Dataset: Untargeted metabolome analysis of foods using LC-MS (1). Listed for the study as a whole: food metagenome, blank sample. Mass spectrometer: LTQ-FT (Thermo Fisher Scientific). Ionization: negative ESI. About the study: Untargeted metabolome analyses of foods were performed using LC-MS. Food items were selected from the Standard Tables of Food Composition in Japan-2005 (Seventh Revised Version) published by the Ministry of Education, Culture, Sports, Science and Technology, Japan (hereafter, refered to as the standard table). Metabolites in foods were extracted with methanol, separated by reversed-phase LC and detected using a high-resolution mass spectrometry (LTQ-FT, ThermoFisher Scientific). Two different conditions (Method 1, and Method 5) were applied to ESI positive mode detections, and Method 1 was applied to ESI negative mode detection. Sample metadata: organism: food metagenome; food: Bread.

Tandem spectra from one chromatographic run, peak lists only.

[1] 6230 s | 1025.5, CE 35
397.1	12
487.3	4
659.1	15
673.3	14
953.6	11
981.7	5
989.4	100
1007.7	5

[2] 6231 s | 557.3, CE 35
457.1	100

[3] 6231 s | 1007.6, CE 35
293.1	66
294.3	20
295.0	4
305.0	5
379.2	26
397.2	100
398.2	54
415.2	13
660.3	8
673.1	16
674.3	45
675.9	7
676.9	11
678.3	11
689.4	4
691.7	17
692.4	29
709.9	10
953.8	12
954.5	49
956.4	5
965.1	5
970.5	21
972.5	44
987.6	4
990.6	5

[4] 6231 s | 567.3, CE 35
241.9	6
255.3	7
283.2	8
292.0	7
293.3	22
313.1	7
325.1	5
382.1	7
411.1	5
437.5	9
438.3	13
449.3	12
450.0	5
455.0	4
463.4	5
471.6	5
480.1	5
481.5	15
483.3	10
485.6	8
491.4	5
495.6	4
505.3	15
507.5	30
508.4	9
509.5	8
520.5	8
521.5	34
522.5	4
523.6	37
524.3	11
531.4	58
539.7	8
548.5	45
549.5	100
553.0	4

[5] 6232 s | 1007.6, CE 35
293.3	72
294.3	8
295.3	14
311.3	16
379.3	8
397.2	100
398.1	8
415.2	31
417.3	4
447.2	4
493.1	5
575.3	4
581.2	5
594.0	5
659.3	19
661.3	5
673.3	36
674.4	9
677.3	8
678.1	4
678.8	17
679.5	8
691.4	25
693.6	8
709.6	9
711.7	7
883.5	7
953.4	53
954.7	23
955.5	11
971.4	11
972.7	22
973.4	64
991.5	8

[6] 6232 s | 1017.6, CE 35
321.2	17
527.2	7
785.9	28
809.4	13
845.0	32
899.8	14
916.2	25
929.0	30
935.6	21
943.0	12
947.2	18
957.9	9
972.8	10
974.7	14
979.5	11
981.5	47
997.1	20
1000.1	100

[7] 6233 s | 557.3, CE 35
457.2	100

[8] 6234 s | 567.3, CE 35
191.2	4
283.3	17
318.3	7
323.1	5
417.3	6
422.5	6
423.5	4
463.7	25
467.6	4
479.5	17
485.7	6
487.8	5
505.5	18
507.6	24
513.3	8
521.4	22
522.9	8
523.5	14
531.3	27
538.4	11
548.2	18
549.4	100

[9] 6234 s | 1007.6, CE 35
281.1	7
293.2	61
294.4	18
295.3	6
305.2	5
311.4	13
379.1	14
397.2	100
398.2	33
415.1	33
437.4	5
568.2	4
660.2	18
661.2	6
673.3	21
674.4	24
675.9	4
677.5	6
679.3	12
691.2	31
692.3	29
693.3	9
802.6	7
953.3	40
954.4	34
955.4	21
956.4	5
970.8	10
971.8	19
972.6	48
973.6	49

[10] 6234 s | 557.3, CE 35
457.2	74
458.1	100
481.2	6
539.4	6

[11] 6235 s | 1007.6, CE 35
293.4	70
294.4	41
306.3	6
311.5	8
358.4	5
379.1	35
380.3	11
397.1	80
398.2	57
415.4	20
416.1	10
511.2	5
523.6	11
550.4	7
582.8	8
658.0	4
659.1	9
660.0	12
673.3	27
674.3	64
677.1	9
678.0	10
691.5	32
692.3	23
709.6	14
834.0	6
838.3	9
905.9	9
920.4	7
953.3	36
954.3	100
955.0	17
970.7	34
971.8	41
972.6	49
989.6	12

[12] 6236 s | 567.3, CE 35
255.4	11
262.4	13
273.3	8
283.3	67
291.9	9
299.5	22
301.1	12
311.4	7
315.2	6
377.6	6
398.5	10
399.5	6
409.6	9
412.5	7
415.4	7
419.4	7
423.3	31
449.3	13
453.6	7
455.0	7
473.6	6
483.4	10
487.8	10
504.3	12
505.4	39
507.7	63
509.7	12
521.5	45
522.6	46
523.4	65
524.2	16
529.4	12
530.7	40
531.6	23
548.5	21
549.4	100

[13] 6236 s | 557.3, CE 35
457.1	100
480.3	5

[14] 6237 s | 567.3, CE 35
224.8	4
241.3	12
278.4	4
283.6	17
284.5	6
331.3	5
369.5	15
371.5	8
395.2	16
407.2	5
411.4	7
413.4	12
423.2	6
425.7	8
427.2	5
457.2	6
467.7	12
474.4	5
479.3	9
480.6	7
489.8	8
492.4	6
494.6	5
495.6	19
507.6	26
509.4	7
522.4	7
524.4	7
525.5	6
531.5	20
533.4	83
540.8	5
541.5	4
550.7	29
551.5	100

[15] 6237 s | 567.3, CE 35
283.4	28
286.0	6
304.2	9
309.2	8
333.3	18
351.6	7
361.5	9
385.2	6
398.7	10
407.1	6
409.5	9
433.4	5
457.3	7
465.7	7
477.5	5
479.6	8
491.4	6
494.7	12
496.3	6
505.6	25
506.6	10
507.4	48
508.8	18
521.2	11
522.3	29
523.3	12
524.4	20
531.6	38
533.6	11
536.6	6
537.7	9
539.3	6
549.4	100
550.6	56
551.5	7
553.3	6

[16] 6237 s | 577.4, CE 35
283.4	100
457.1	8
520.5	11
521.4	9
522.5	6
530.9	45
541.2	8

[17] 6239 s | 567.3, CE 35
268.1	9
283.4	6
307.5	5
325.3	8
339.5	5
394.3	6
402.8	6
421.3	5
425.8	4
438.5	6
451.8	6
457.4	19
463.5	16
468.6	6
478.2	5
479.7	18
480.3	14
481.6	14
488.8	4
493.6	14
495.4	23
497.2	10
505.5	11
507.7	17
509.9	18
510.7	5
513.4	12
521.4	9
523.5	31
524.4	26
531.2	61
532.2	10
533.8	15
549.4	100
550.6	53
554.2	6

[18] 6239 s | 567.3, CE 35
243.4	23
256.5	13
284.2	26
293.3	8
297.6	9
309.0	9
317.2	41
342.5	12
345.6	18
373.4	8
381.3	28
398.5	19
401.4	11
407.6	11
461.6	20
481.3	25
485.3	7
495.1	44
496.8	8
497.5	9
501.4	11
506.3	8
507.2	41
509.4	40
510.6	17
511.4	11
515.7	11
524.5	8
525.6	49
527.4	27
532.5	59
533.3	44
534.6	13
542.4	15
550.9	100
551.7	60

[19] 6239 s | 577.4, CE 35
283.3	100
457.3	6
520.4	14
521.5	11
522.6	6
530.5	5
531.1	45
541.3	10

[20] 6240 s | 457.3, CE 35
202.9	100
204.0	20
205.0	18
217.9	6
231.0	5
245.1	8
259.9	8
279.5	5
281.4	6
283.3	75
286.4	7
318.6	7
353.0	5
355.3	7
365.5	9
372.4	14
381.6	7
383.4	5
385.2	7
387.5	61
388.5	5
389.3	7
397.3	12
399.2	17
412.0	12
412.6	8
413.4	23
415.5	52
419.2	8
420.3	14
421.4	50
422.2	10
429.3	9
438.3	15
439.5	61
441.3	22

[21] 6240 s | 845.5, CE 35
253.1	23
279.3	100
293.3	25
311.3	61
511.3	4
515.1	42
529.3	32
547.2	14
573.5	11
791.9	5
800.5	5
802.0	5
808.4	11
809.3	70
827.4	4

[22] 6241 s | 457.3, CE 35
166.7	4
202.9	71
205.1	4
283.3	100
358.4	4
369.3	4
385.4	9
387.4	26
394.5	4
396.2	5
399.5	4
413.1	22
415.4	14
419.3	5
420.3	6
421.2	20
429.4	5
438.2	14
438.9	4
439.5	11
441.0	10

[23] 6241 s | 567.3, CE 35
190.7	4
397.8	4
451.5	12
457.2	15
461.6	22
464.6	4
479.5	8
480.6	9
503.7	5
505.7	17
506.8	8
507.6	24
509.6	13
520.0	5
521.5	15
523.5	11
524.4	15
529.4	6
530.2	5
531.5	31
532.5	19
539.8	14
549.5	100
550.6	17

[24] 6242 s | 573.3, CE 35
453.3	64
513.0	6
519.4	100

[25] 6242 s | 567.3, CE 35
271.1	9
274.3	18
283.3	30
288.9	17
292.2	11
293.3	10
305.1	10
307.4	8
312.6	11
315.5	16
339.1	13
395.5	29
429.8	8
443.4	9
453.5	21
457.5	17
481.5	14
488.6	19
497.7	11
507.1	59
508.1	46
508.8	12
510.7	21
511.5	14
513.4	14
515.4	10
521.6	9
522.6	11
524.4	25
531.2	11
532.4	41
533.2	100
533.8	9
541.3	10
550.5	43
551.5	71

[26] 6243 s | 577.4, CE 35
283.3	100
457.2	6
520.3	17
521.4	11
522.4	7
530.9	39
541.4	10

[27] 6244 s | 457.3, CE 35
202.9	31
283.3	100
365.3	6
387.2	26
412.5	7
413.4	5
415.4	8
420.2	6
421.3	11
438.6	5
439.7	8
441.2	7

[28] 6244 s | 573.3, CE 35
453.3	100
513.0	10
519.4	93

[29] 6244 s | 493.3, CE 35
449.4	9
455.2	41
456.3	35
457.2	100
458.3	14
475.4	34
476.4	8

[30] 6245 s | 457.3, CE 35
171.8	5
202.1	67
203.1	7
204.8	29
219.5	4
220.2	17
230.9	6
255.3	52
283.3	100
365.3	4
385.6	7
386.4	63
387.4	18
388.3	17
389.3	8
390.5	8
397.4	4
413.3	11
414.3	8
415.4	18
416.5	11
421.4	6
422.4	7
439.2	11
443.2	9

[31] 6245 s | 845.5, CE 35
253.1	14
279.3	100
293.4	9
311.2	48
514.6	5
515.3	45
529.2	23
547.4	5
573.5	10
783.7	8
808.8	16
809.5	41
827.5	5

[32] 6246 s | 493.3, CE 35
449.4	11
455.3	29
456.4	40
457.2	100
458.2	30
475.3	42
476.3	28

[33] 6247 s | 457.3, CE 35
172.0	5
202.0	44
202.9	14
203.9	8
204.8	11
230.2	6
255.2	30
283.3	100
284.4	14
317.0	7
385.1	6
386.4	90
387.4	17
388.4	11
396.0	5
413.2	12
415.0	26
420.2	4
421.5	7
439.2	14
440.3	9
443.2	5

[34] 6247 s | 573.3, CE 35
453.2	100
513.0	9
519.5	67

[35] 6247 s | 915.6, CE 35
347.2	19
356.6	6
399.7	9
435.6	6
461.3	8
523.5	32
535.3	6
591.5	98
592.3	38
603.6	6
617.5	33
619.3	6
633.9	20
662.5	10
677.5	24
709.7	14
718.4	24
753.3	100
754.5	68
769.4	6
773.6	5
793.8	19
805.4	24
815.6	9
824.0	26
825.4	13
839.0	16
841.8	33
853.9	21
855.8	15
870.8	56
871.8	69
877.8	14
897.9	78

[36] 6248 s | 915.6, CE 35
281.3	10
420.2	6
439.5	6
452.4	6
454.1	8
487.4	7
502.3	7
518.6	6
592.7	7
623.5	5
656.4	4
659.6	6
743.7	4
747.0	4
754.6	48
816.5	23
833.8	8
849.3	9
853.9	23
854.7	25
855.8	6
858.7	5
862.5	34
871.7	8
872.9	22
880.4	6
887.8	6
897.8	100
898.6	20

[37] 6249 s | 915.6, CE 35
373.1	4
381.6	10
408.9	4
420.3	8
450.6	4
535.9	9
591.7	20
628.6	6
731.8	10
753.6	100
754.2	10
811.5	4
827.9	5
852.2	4
871.0	18
871.9	7
879.3	17
897.9	49
898.8	4

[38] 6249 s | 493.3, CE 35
431.6	7
449.4	9
455.2	30
456.3	16
457.3	100
458.3	10
474.9	5
475.5	65
476.4	18

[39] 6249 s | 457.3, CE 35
283.3	100
365.3	6
385.5	5
386.4	9
387.4	7
388.4	4
413.2	5
415.4	6
439.3	5

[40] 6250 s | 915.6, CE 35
458.3	19
519.5	4
530.3	32
592.4	17
593.6	9
619.6	19
624.5	16
658.7	11
701.3	10
753.4	7
754.5	100
755.9	14
803.0	7
809.8	9
827.8	6
837.0	8
840.0	5
853.8	26
856.0	30
857.0	24
870.9	13
872.2	6
880.4	19
881.8	6
897.7	41
898.8	14
